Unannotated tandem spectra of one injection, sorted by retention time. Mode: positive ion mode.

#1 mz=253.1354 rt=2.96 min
97.9890 566 / 143.0761 655 / 151.0375 577 / 153.0622 633 / 155.0037 688 / 155.1078 644 / 159.0011 688 / 167.1179 899 / 169.0816 677 / 181.0992 566 / 197.1482 999 / 211.0356 799 / 215.0910 811 / 223.0769 711 / 225.0521 666 / 233.0555 688 / 240.0246 877 / 244.0871 866

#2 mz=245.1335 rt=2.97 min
97.1025 575 / 107.0787 287 / 125.0960 999 / 153.0877 390 / 167.0020 268 / 171.1002 556 / 172.0446 283 / 172.0837 283 / 173.1323 302 / 179.0773 317 / 183.0380 360 / 189.1122 677 / 190.1113 278 / 198.1330 375 / 203.0942 287 / 208.0651 326 / 224.0588 365 / 227.1309 833

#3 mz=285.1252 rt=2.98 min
105.0670 550 / 111.0412 566 / 121.0996 508 / 152.0542 508 / 165.0147 533 / 167.1075 999 / 168.0272 566 / 181.0482 466 / 183.0030 558 / 195.1023 458 / 212.0660 500 / 239.0665 616 / 239.1003 607 / 252.0898 458 / 255.0578 466 / 264.0659 466 / 265.1019 474 / 283.1488 558

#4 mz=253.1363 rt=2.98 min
111.0664 565 / 117.9922 586 / 125.0962 565 / 155.1151 597 / 159.0889 695 / 163.0087 630 / 194.0668 771 / 195.0884 597 / 196.0291 565 / 207.1004 999 / 211.0875 619 / 213.1688 738 / 220.0651 565 / 229.9993 619 / 242.1072 804 / 244.0994 608 / 245.0705 663 / 248.2305 673

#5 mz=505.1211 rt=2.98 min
137.0978 406 / 151.1451 412 / 175.1490 537 / 193.1571 618 / 211.1680 780 / 263.0934 375 / 267.1050 381 / 267.1582 999 / 272.1607 418 / 273.0249 425 / 298.1808 381 / 309.1138 375 / 323.1200 500 / 408.1774 412 / 454.0808 381 / 466.3943 418 / 495.1490 394 / 503.1668 556

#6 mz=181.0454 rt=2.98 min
95.0851 753 / 112.0355 780 / 137.0605 698 / 140.0003 698 / 142.0686 876 / 145.9855 808 / 147.0334 903 / 148.0488 917 / 150.0607 999 / 151.0521 794 / 151.0752 972 / 153.0586 972 / 160.0613 780 / 162.0294 794 / 162.0674 958 / 173.0459 684 / 179.0799 985 / 179.1492 849

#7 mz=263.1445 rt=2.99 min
96.0931 163 / 98.1032 207 / 120.9748 155 / 125.0944 155 / 126.0977 182 / 171.1026 381 / 179.0027 171 / 189.1124 397 / 189.1391 155 / 203.0857 174 / 209.1478 215 / 216.1050 174 / 221.1162 201 / 227.1269 485 / 239.9412 161 / 245.1410 999 / 246.1422 264 / 251.1206 158

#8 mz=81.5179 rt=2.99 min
79.0167 999 / 79.3858 216 / 79.5224 639 / 79.6645 488

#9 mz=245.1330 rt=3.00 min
91.0532 589 / 113.0553 500 / 121.0996 517 / 125.0628 597 / 125.0931 999 / 125.1140 562 / 135.0778 508 / 143.1093 500 / 147.0744 580 / 153.0769 589 / 173.1165 508 / 183.0461 633 / 203.0658 678 / 210.9921 571 / 226.1490 553 / 227.1271 874 / 229.0555 517 / 229.1428 508

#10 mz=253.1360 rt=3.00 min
98.9765 820 / 99.1171 939 / 110.0661 746 / 113.0595 999 / 123.0434 910 / 149.0627 775 / 167.1435 835 / 180.0453 954 / 185.1361 746 / 206.0632 924 / 206.0833 924 / 208.0909 760 / 209.0337 760 / 210.1199 731 / 217.1262 880 / 221.1044 954 / 225.0997 880 / 235.1067 731

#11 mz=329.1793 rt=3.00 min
89.0579 999 / 91.0722 394 / 101.0604 652 / 133.0844 523 / 144.0779 611 / 175.0898 417 / 181.0469 723 / 210.1170 505 / 226.0772 400 / 229.0774 453 / 258.0932 405 / 270.0601 511 / 277.0508 400 / 277.1212 588 / 295.1278 782 / 296.1360 647 / 303.8575 394 / 327.1714 505

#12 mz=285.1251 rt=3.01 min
99.0438 703 / 114.0882 802 / 153.1015 703 / 158.9960 858 / 162.0674 732 / 166.0983 802 / 169.1876 718 / 170.9967 971 / 197.0615 985 / 198.0882 858 / 200.0369 718 / 235.1163 830 / 263.0740 844 / 272.1639 746 / 275.0832 957 / 276.0852 802 / 276.1381 999 / 282.1433 774

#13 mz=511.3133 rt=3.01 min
155.0710 75 / 181.0485 425 / 182.0534 61 / 199.0600 158 / 202.0929 69 / 230.1683 70 / 239.1286 62 / 253.1346 103 / 267.1542 999 / 268.1566 133 / 270.0895 60 / 271.0913 65 / 273.0314 60 / 383.1489 123 / 394.2214 67 / 422.2329 67 / 424.1367 62 / 509.2614 97

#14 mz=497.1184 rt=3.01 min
109.0328 56 / 152.0370 62 / 163.0785 58 / 167.0714 82 / 181.0501 999 / 182.0518 100 / 199.0616 131 / 219.0583 57 / 267.1554 170 / 279.1060 56 / 301.1333 58 / 306.1584 54 / 325.0917 75 / 343.1006 227 / 351.1236 67 / 390.6769 61 / 495.2026 103 / 495.2657 71

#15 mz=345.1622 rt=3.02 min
131.0470 75 / 133.0650 167 / 137.0582 999 / 149.0592 67 / 151.0733 108 / 161.0580 115 / 163.0727 487 / 175.0743 113 / 177.0933 110 / 181.0497 215 / 182.0562 186 / 189.0931 83 / 295.1331 233 / 296.1483 124 / 322.9912 88 / 327.1604 111 / 328.1620 144 / 343.0972 104

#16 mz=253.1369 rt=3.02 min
109.0640 678 / 131.0488 809 / 149.1016 916 / 154.1672 809 / 158.0613 690 / 174.0527 880 / 182.0699 642 / 199.1063 785 / 201.0713 999 / 204.0853 690 / 207.0981 678 / 208.1254 773 / 209.0538 773 / 209.1097 642 / 212.1008 666 / 229.9540 702 / 235.0992 797 / 239.0511 702

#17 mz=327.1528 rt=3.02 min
89.0638 203 / 131.0511 173 / 137.0556 999 / 141.1045 190 / 147.0841 168 / 151.0731 257 / 157.0667 161 / 163.0764 517 / 165.0735 166 / 175.0387 171 / 181.0538 282 / 221.1636 193 / 277.0682 185 / 291.0934 183 / 295.1339 319 / 299.1094 168 / 301.1390 215 / 318.1876 168

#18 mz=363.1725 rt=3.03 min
122.0357 266 / 133.0641 537 / 137.0588 999 / 138.0557 398 / 150.0192 191 / 151.0735 239 / 155.0655 201 / 163.0755 748 / 201.0092 167 / 203.1056 221 / 236.0908 201 / 295.1372 231 / 296.1381 184 / 311.2428 194 / 327.1575 748 / 328.1631 229 / 332.1438 164 / 334.1527 196

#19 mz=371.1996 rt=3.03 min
93.0678 192 / 133.1011 999 / 134.1042 209 / 135.0826 132 / 137.0963 521 / 138.1008 203 / 151.1096 198 / 152.1156 130 / 173.1312 174 / 174.1315 134 / 191.1428 812 / 193.1529 139 / 209.1548 841 / 210.1581 163 / 211.1695 192 / 328.0794 152 / 369.1933 276 / 369.2315 337

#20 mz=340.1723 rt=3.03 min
81.0668 324 / 89.0566 999 / 99.0438 385 / 155.0949 368 / 172.0472 363 / 177.1125 698 / 181.0521 876 / 183.0961 374 / 209.0366 385 / 222.0672 352 / 226.1131 368 / 240.0892 335 / 254.0781 324 / 264.0562 385 / 283.1839 352 / 295.1085 374 / 319.8263 368 / 340.1757 782

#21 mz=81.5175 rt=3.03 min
79.0151 999

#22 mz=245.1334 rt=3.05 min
97.0997 408 / 107.0910 190 / 125.0939 588 / 158.9961 353 / 171.0408 259 / 171.1013 602 / 172.0481 265 / 173.0387 378 / 190.1142 303 / 192.1172 383 / 198.0522 392 / 199.0526 315 / 214.0871 207 / 223.0915 284 / 227.0939 999 / 227.1284 673 / 228.0950 226 / 229.0897 430

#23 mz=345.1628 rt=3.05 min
133.0657 319 / 137.0613 999 / 138.0653 187 / 138.0899 187 / 145.0659 234 / 163.0766 579 / 165.0547 189 / 175.0781 202 / 181.0506 519 / 193.1528 184 / 245.0631 208 / 257.0688 161 / 295.1426 392 / 296.1393 218 / 301.1001 524 / 319.1068 361 / 327.1599 472 / 331.0831 187

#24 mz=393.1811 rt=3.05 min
115.0895 283 / 120.0767 265 / 132.1195 283 / 149.0602 283 / 163.1091 329 / 179.0186 315 / 191.1141 283 / 194.1332 265 / 210.0910 288 / 260.1573 424 / 275.1136 301 / 326.1571 283 / 362.1961 301 / 369.6809 374 / 370.1719 999 / 370.6858 269 / 371.1787 320 / 391.1660 411

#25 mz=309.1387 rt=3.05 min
127.1117 416 / 137.0534 442 / 139.0474 892 / 151.0520 731 / 158.0562 382 / 171.1190 409 / 181.0454 402 / 197.1267 449 / 216.0639 416 / 242.0544 496 / 255.0401 436 / 276.0388 409 / 277.0515 382 / 279.1125 496 / 284.1022 469 / 287.0962 516 / 291.1939 396 / 307.1502 999

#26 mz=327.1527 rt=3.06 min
127.1166 321 / 137.0587 999 / 143.1069 337 / 149.0553 363 / 170.1103 358 / 187.0692 541 / 189.0867 305 / 189.1245 347 / 219.1465 326 / 244.1428 321 / 245.1453 326 / 246.1277 326 / 246.1745 315 / 253.0258 315 / 267.2806 305 / 285.3078 379 / 307.1117 415 / 309.1605 389

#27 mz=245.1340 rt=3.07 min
97.0998 196 / 107.0818 34 / 109.1029 42 / 125.0948 271 / 159.0310 36 / 171.0421 56 / 171.1009 184 / 184.0347 48 / 189.1120 97 / 190.1123 41 / 198.0514 57 / 200.0537 48 / 202.1166 36 / 227.0905 96 / 227.1280 119 / 228.1323 58 / 229.0931 46 / 245.1377 999

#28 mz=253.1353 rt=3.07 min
81.0703 722 / 97.0984 662 / 113.0953 794 / 171.0876 686 / 174.9648 746 / 189.0204 553 / 192.0478 746 / 197.0389 662 / 198.0459 626 / 207.1043 734 / 208.0965 722 / 209.1198 999 / 211.9875 722 / 225.0935 674 / 228.0563 566 / 232.1076 926 / 236.1242 650 / 243.0585 638

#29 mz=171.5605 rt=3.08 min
84.0140 243 / 88.0174 229 / 98.9744 193 / 119.1254 243 / 122.0342 276 / 123.1139 200 / 125.0360 229 / 125.0916 211 / 131.0003 788 / 132.0021 345 / 148.0776 211 / 149.0123 330 / 150.0166 294 / 160.0560 999 / 161.0326 229 / 161.0645 240 / 169.0612 981 / 169.1460 214

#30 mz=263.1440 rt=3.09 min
93.0697 78 / 97.1010 460 / 125.0956 425 / 171.0983 185 / 172.1064 94 / 173.0606 309 / 187.0762 78 / 189.1090 237 / 190.0616 97 / 190.1200 107 / 203.0708 166 / 205.0865 387 / 217.0821 231 / 227.1277 955 / 228.1314 121 / 235.0951 119 / 245.1374 999 / 246.1474 141

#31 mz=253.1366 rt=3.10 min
79.0545 730 / 94.0360 651 / 114.0690 696 / 125.0561 595 / 135.0014 595 / 143.0997 887 / 151.0667 640 / 187.0038 516 / 189.1217 539 / 193.0725 595 / 213.0437 673 / 220.0253 528 / 227.0926 606 / 229.0884 999 / 230.7694 629 / 235.1344 595 / 237.1622 505 / 240.1537 617

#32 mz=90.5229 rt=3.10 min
79.0192 463 / 87.1346 419 / 88.0213 999

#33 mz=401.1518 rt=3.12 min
151.0813 257 / 159.0762 253 / 167.0717 369 / 175.0754 299 / 187.0762 236 / 196.0623 232 / 217.0833 999 / 227.0614 348 / 228.1465 246 / 247.0808 264 / 251.1109 246 / 276.1544 289 / 291.0953 295 / 300.1564 236 / 310.0891 457 / 327.7944 289 / 383.1512 383 / 401.1562 967

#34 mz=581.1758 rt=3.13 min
85.0277 133 / 129.0558 144 / 147.0791 136 / 153.0179 135 / 222.0996 140 / 271.0574 302 / 273.0729 999 / 274.0796 186 / 285.1346 149 / 297.1692 140 / 308.1656 133 / 339.1762 164 / 364.1378 138 / 369.1299 149 / 381.2031 140 / 395.1898 173 / 419.1642 191 / 435.1393 169

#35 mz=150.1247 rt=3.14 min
88.0137 77 / 101.9346 41 / 107.0839 27 / 108.9912 29 / 118.0029 38 / 121.0426 27 / 122.0211 25 / 123.9613 39 / 126.9730 44 / 128.0202 34 / 132.0028 43 / 133.0453 29 / 135.1029 65 / 137.0581 32 / 150.1275 999

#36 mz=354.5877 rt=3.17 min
101.0565 554 / 153.0116 342 / 155.0210 369 / 158.9785 364 / 158.9961 375 / 183.0650 364 / 207.1046 342 / 216.9749 347 / 252.0519 402 / 257.1169 434 / 289.1736 347 / 303.0806 337 / 325.0745 690 / 326.0819 358 / 334.0788 999 / 334.2038 565 / 337.2268 358 / 343.0887 776

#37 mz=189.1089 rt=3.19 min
97.1006 452 / 98.1030 28 / 107.0861 77 / 112.0228 32 / 114.0967 26 / 125.0960 436 / 126.0995 86 / 135.0829 45 / 143.1085 68 / 150.9738 32 / 153.0883 33 / 155.1076 28 / 166.0517 28 / 171.1014 999 / 172.1034 113 / 173.1064 29 / 179.0559 31 / 189.1122 934

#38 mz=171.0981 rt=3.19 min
83.0836 112 / 84.0907 54 / 87.0424 53 / 93.0678 96 / 97.1014 530 / 98.0579 49 / 98.1053 45 / 99.0418 45 / 107.0869 92 / 111.0813 45 / 125.0952 999 / 126.0947 201 / 143.1069 91 / 144.1134 49 / 153.0929 91 / 154.0992 74 / 154.1237 48 / 171.1008 177

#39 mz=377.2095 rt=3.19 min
79.0527 45 / 97.1003 196 / 101.0564 48 / 101.1044 66 / 125.0949 286 / 129.0532 133 / 131.9594 45 / 143.0903 47 / 143.1083 104 / 171.1010 884 / 172.1016 130 / 182.0806 55 / 189.1123 999 / 190.1160 103 / 193.0920 48 / 213.0031 51 / 247.1405 45 / 375.1927 57

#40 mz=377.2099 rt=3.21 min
97.1011 114 / 103.0468 65 / 125.0951 255 / 163.0736 61 / 165.9721 66 / 171.1021 999 / 172.1035 89 / 173.1116 66 / 179.0425 74 / 189.1123 990 / 190.1164 119 / 190.1539 70 / 195.1327 68 / 221.1190 71 / 265.0984 67 / 295.1946 72 / 304.0862 79 / 342.7677 78

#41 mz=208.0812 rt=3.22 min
100.0207 572 / 106.0361 583 / 127.1166 541 / 131.0852 552 / 132.0452 604 / 135.1171 645 / 161.9989 749 / 163.0467 687 / 165.0682 843 / 171.1007 552 / 176.0855 999 / 177.0667 677 / 179.0372 593 / 186.0443 593 / 189.0424 666 / 190.1358 656 / 196.0906 698 / 199.0752 604

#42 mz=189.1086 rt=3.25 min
96.9475 203 / 97.1020 463 / 99.0827 240 / 102.9620 182 / 107.0860 422 / 120.9660 192 / 125.0977 364 / 126.1029 199 / 140.0426 199 / 143.1015 463 / 153.0867 151 / 157.0146 192 / 159.0637 213 / 164.9865 237 / 166.9531 192 / 167.9781 182 / 171.1018 999 / 187.1100 155

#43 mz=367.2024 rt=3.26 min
133.0867 381 / 169.0943 448 / 177.0582 436 / 187.1155 418 / 206.1518 381 / 258.9902 394 / 266.1495 430 / 269.1646 448 / 273.1677 472 / 303.0850 751 / 319.1163 381 / 324.1008 478 / 325.0762 999 / 326.0757 678 / 334.0715 690 / 334.1125 388 / 349.1996 660 / 365.1449 672

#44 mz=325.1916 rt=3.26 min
109.0702 677 / 131.0875 677 / 139.0481 634 / 155.0729 634 / 162.1079 666 / 181.0459 763 / 207.1474 763 / 243.1053 677 / 258.0782 699 / 265.1342 634 / 265.2023 709 / 284.1828 773 / 291.1091 720 / 291.2008 720 / 302.0353 742 / 305.0172 688 / 323.1510 999 / 323.1856 924

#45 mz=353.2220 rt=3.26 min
109.0619 172 / 112.9918 163 / 137.8842 166 / 155.0680 175 / 181.0498 350 / 182.9949 163 / 222.1028 181 / 240.0459 181 / 255.1228 256 / 285.1297 198 / 292.1899 166 / 311.0906 186 / 312.1457 169 / 333.1674 303 / 334.0798 195 / 335.1392 227 / 351.1781 999 / 351.2177 498

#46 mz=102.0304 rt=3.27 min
79.0169 890 / 79.0598 27 / 79.0726 19 / 79.0870 35 / 80.0112 16 / 84.9599 83 / 88.0225 999 / 89.0249 31 / 91.0304 84 / 92.0549 30 / 94.1017 77 / 96.9338 22 / 96.9945 21 / 97.0265 454 / 97.9987 30 / 98.0283 77 / 99.0220 44 / 100.0302 96

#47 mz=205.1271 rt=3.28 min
117.1440 251 / 119.0407 294 / 136.0393 230 / 154.0558 251 / 155.0120 266 / 156.9945 277 / 163.0746 251 / 165.0503 302 / 171.1025 255 / 172.0470 259 / 174.8490 234 / 176.0602 226 / 178.1198 999 / 179.1262 402 / 182.1315 226 / 185.1007 269 / 189.1080 226 / 193.1333 241

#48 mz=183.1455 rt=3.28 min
85.0607 156 / 95.0830 156 / 115.0595 156 / 124.0365 175 / 126.9685 161 / 131.0122 158 / 132.9695 169 / 138.0290 183 / 141.9597 314 / 143.9938 175 / 144.0774 183 / 146.0526 161 / 156.1370 892 / 157.1389 274 / 160.0604 158 / 165.0580 191 / 167.1330 172 / 183.1478 999

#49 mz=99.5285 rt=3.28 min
79.0155 790 / 80.9915 741 / 88.0025 870 / 88.0249 999 / 98.0282 97

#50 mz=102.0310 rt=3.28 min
79.0164 582 / 79.0863 38 / 79.1146 21 / 80.0129 73 / 84.9598 81 / 88.0221 999 / 88.0940 20 / 89.0211 84 / 89.9040 21 / 89.9719 34 / 91.0261 128 / 91.0398 21 / 97.0277 332 / 98.0326 107 / 99.9669 70 / 100.0321 85 / 100.1341 52

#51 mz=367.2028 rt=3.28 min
167.0713 338 / 195.9982 333 / 209.1400 328 / 217.0537 453 / 243.1113 385 / 246.0838 349 / 267.0950 338 / 273.1162 354 / 303.0769 421 / 325.0731 879 / 326.0749 338 / 336.0650 349 / 337.2007 359 / 343.0810 624 / 349.1939 567 / 351.2187 468 / 365.1350 781 / 365.1921 999

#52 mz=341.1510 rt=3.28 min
120.0897 192 / 121.0644 183 / 125.0939 199 / 140.0472 192 / 169.0520 388 / 181.0467 316 / 194.9964 180 / 222.1115 236 / 247.1058 214 / 286.1183 208 / 293.1021 183 / 313.1519 189 / 323.1518 245 / 323.1849 202 / 325.0915 329 / 339.1792 509 / 339.2862 214 / 341.1545 999

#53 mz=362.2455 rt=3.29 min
93.0332 155 / 108.0582 159 / 109.0992 237 / 121.0294 159 / 162.0672 155 / 167.0750 237 / 181.0480 148 / 184.0975 150 / 227.0026 175 / 227.1585 164 / 230.1379 248 / 233.1925 207 / 251.2003 439 / 308.2221 669 / 326.2344 999 / 327.2357 319 / 344.2488 221 / 362.2486 162

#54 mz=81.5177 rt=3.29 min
79.0174 999 / 79.1553 418

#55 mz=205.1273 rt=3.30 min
144.9988 162 / 145.0475 174 / 148.0560 177 / 151.0472 177 / 152.0665 218 / 155.0432 205 / 164.0293 215 / 173.0644 261 / 175.0602 180 / 178.1200 999 / 183.0245 187 / 183.0999 208 / 185.0820 171 / 185.1469 202 / 193.0754 171 / 194.1031 174 / 195.0946 227 / 203.0743 212

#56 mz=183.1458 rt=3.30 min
95.0870 101 / 97.9681 93 / 106.0525 132 / 115.0063 87 / 122.0410 94 / 123.0412 104 / 132.1515 101 / 137.0931 87 / 141.9558 176 / 148.0899 104 / 156.1360 999 / 157.1404 175 / 158.9634 91 / 160.0719 110 / 161.9610 94 / 162.0597 87 / 166.1440 107 / 183.1489 733

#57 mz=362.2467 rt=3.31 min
95.0890 311 / 121.0974 645 / 137.0599 497 / 161.0630 344 / 163.0721 392 / 163.0926 339 / 167.0714 440 / 179.0612 311 / 180.0747 325 / 204.1137 335 / 223.0886 311 / 233.1872 650 / 251.2021 574 / 252.2130 325 / 326.2335 999 / 327.1600 416 / 327.2434 712 / 344.1892 406

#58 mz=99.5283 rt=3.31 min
79.0209 999 / 87.0009 864 / 87.0659 146 / 88.0324 505 / 89.0005 775 / 97.0024 887 / 98.0047 606

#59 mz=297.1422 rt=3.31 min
107.0502 935 / 111.0811 435 / 133.0668 742 / 176.0090 435 / 184.1112 442 / 189.1219 450 / 191.1054 607 / 222.8806 428 / 223.0767 899 / 236.0786 435 / 237.0919 999 / 251.1065 521 / 261.1297 735 / 275.1270 457 / 277.0913 485 / 277.1510 549 / 279.1378 664 / 279.1962 428

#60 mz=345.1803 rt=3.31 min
121.0689 208 / 131.0490 270 / 133.0639 214 / 137.0596 999 / 151.0828 301 / 163.0783 307 / 164.0747 344 / 165.0799 208 / 170.0455 202 / 181.0493 760 / 209.1114 205 / 213.0932 205 / 265.1926 214 / 267.0887 360 / 268.1534 220 / 295.1348 307 / 327.1646 543 / 336.1310 239

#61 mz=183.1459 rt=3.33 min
97.9890 108 / 109.0184 114 / 110.0661 112 / 119.0974 120 / 125.0629 154 / 133.0592 131 / 142.1634 110 / 151.0180 110 / 156.1383 999 / 157.1429 131 / 159.0513 116 / 159.9646 125 / 161.9684 175 / 169.0609 110 / 171.0671 110 / 173.0564 108 / 181.0670 112 / 183.1494 712

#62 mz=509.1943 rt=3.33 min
138.0596 48 / 140.0434 91 / 141.0644 47 / 141.0881 52 / 158.8983 56 / 177.0561 49 / 181.0491 999 / 182.0547 108 / 199.0617 80 / 233.0776 71 / 263.1460 55 / 267.1647 52 / 305.0070 48 / 330.6694 55 / 343.1006 122 / 369.1190 53 / 491.2553 52 / 507.2667 89

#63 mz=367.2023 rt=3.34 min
139.0529 380 / 167.1076 368 / 177.0589 409 / 177.0881 374 / 181.1152 368 / 195.0951 584 / 240.1078 403 / 251.1243 999 / 259.0833 368 / 276.0952 415 / 293.8254 374 / 325.0751 467 / 336.0839 462 / 349.1054 438 / 351.1537 462 / 357.0936 368 / 365.1464 637 / 365.1961 736

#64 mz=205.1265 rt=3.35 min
93.0665 445 / 108.0810 472 / 141.0927 472 / 155.0532 490 / 161.0605 554 / 163.0952 590 / 172.0080 500 / 175.0808 545 / 175.1125 490 / 176.0592 509 / 176.0832 654 / 178.1173 772 / 183.0892 618 / 184.0518 763 / 184.0911 999 / 185.0495 463 / 187.0339 563 / 194.0917 500

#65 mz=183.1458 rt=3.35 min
85.0608 268 / 93.0621 284 / 101.9528 255 / 116.9783 284 / 117.0644 305 / 127.0359 251 / 127.9775 280 / 130.0301 255 / 135.0455 272 / 156.1391 999 / 157.0147 276 / 157.1419 238 / 159.9644 376 / 161.0757 318 / 169.0556 301 / 173.0773 326 / 176.0936 247 / 183.1485 940

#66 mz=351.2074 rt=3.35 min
114.0925 559 / 155.0556 576 / 179.0693 610 / 186.0662 542 / 188.0451 584 / 208.0537 533 / 217.1126 516 / 219.0760 483 / 249.0308 559 / 264.1112 491 / 268.0915 576 / 276.0521 584 / 278.0829 703 / 290.0846 567 / 313.1065 567 / 333.2070 999 / 349.1580 728 / 349.2009 711

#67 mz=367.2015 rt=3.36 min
127.0045 259 / 127.0718 293 / 151.0350 340 / 174.1078 272 / 181.0750 276 / 187.1101 421 / 197.0838 268 / 208.0709 276 / 217.0657 259 / 251.0765 310 / 251.1283 684 / 281.1113 298 / 293.1326 357 / 348.1107 323 / 349.1942 519 / 350.2017 429 / 365.1409 285 / 365.1920 999

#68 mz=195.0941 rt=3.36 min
97.0299 247 / 122.0212 188 / 133.0224 209 / 136.0488 234 / 136.0697 213 / 138.0619 192 / 149.0992 213 / 151.0546 238 / 153.0350 184 / 153.0670 276 / 167.0663 297 / 170.9603 242 / 172.9987 255 / 178.0640 192 / 179.0799 209 / 182.0726 230 / 185.0685 201 / 195.0964 999

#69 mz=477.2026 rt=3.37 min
99.0768 104 / 181.0677 160 / 211.0729 124 / 212.0746 143 / 215.0821 171 / 223.0696 226 / 225.0972 147 / 233.0730 127 / 238.0945 196 / 251.1059 137 / 251.1635 179 / 261.1289 160 / 279.1378 530 / 280.1374 275 / 297.1493 999 / 298.1524 217 / 315.1570 242 / 417.2786 104

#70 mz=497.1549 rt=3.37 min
97.0671 86 / 151.0393 999 / 153.0536 130 / 169.0479 234 / 185.0791 439 / 186.0858 138 / 251.1647 85 / 265.1440 86 / 279.1326 104 / 289.1463 164 / 295.0833 206 / 313.0916 227 / 338.1006 98 / 371.1156 95 / 455.8807 93 / 494.2688 113 / 494.8743 94 / 495.2912 86

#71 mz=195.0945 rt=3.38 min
81.0704 219 / 99.0478 239 / 107.0860 195 / 110.0765 195 / 124.9538 187 / 131.0852 179 / 133.1050 263 / 135.0385 275 / 151.1108 211 / 153.0473 231 / 154.0486 307 / 158.0063 279 / 159.0663 259 / 159.1140 191 / 162.9909 259 / 177.0906 183 / 177.1277 227 / 195.0962 999

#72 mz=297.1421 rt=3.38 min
99.0438 384 / 107.0448 815 / 133.0655 674 / 177.0641 420 / 186.0363 443 / 199.0765 467 / 204.1108 396 / 211.0745 378 / 213.1397 384 / 218.1137 372 / 223.0777 579 / 229.0697 366 / 231.1506 479 / 237.0900 390 / 250.1087 366 / 251.1064 426 / 257.0402 366 / 279.1371 999

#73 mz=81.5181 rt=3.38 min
79.0166 999 / 79.2847 324

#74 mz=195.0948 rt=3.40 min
97.9909 82 / 99.1131 201 / 104.9976 156 / 111.9828 144 / 129.9983 113 / 131.9983 181 / 132.0875 74 / 139.0739 139 / 141.0383 241 / 154.1054 164 / 167.0701 175 / 167.1100 113 / 172.9725 280 / 176.0776 130 / 183.0649 119 / 185.0840 170 / 195.0960 999

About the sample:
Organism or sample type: Homo sapiens
Instrument: maXis
Study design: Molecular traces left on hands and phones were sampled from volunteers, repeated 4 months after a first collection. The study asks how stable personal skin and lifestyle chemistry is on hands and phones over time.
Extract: ethanol-water (1:1)
Time: 4 months after first collection (Time2)
Method: maXis Impact, ESI positive
Material: hand skin swab
Study: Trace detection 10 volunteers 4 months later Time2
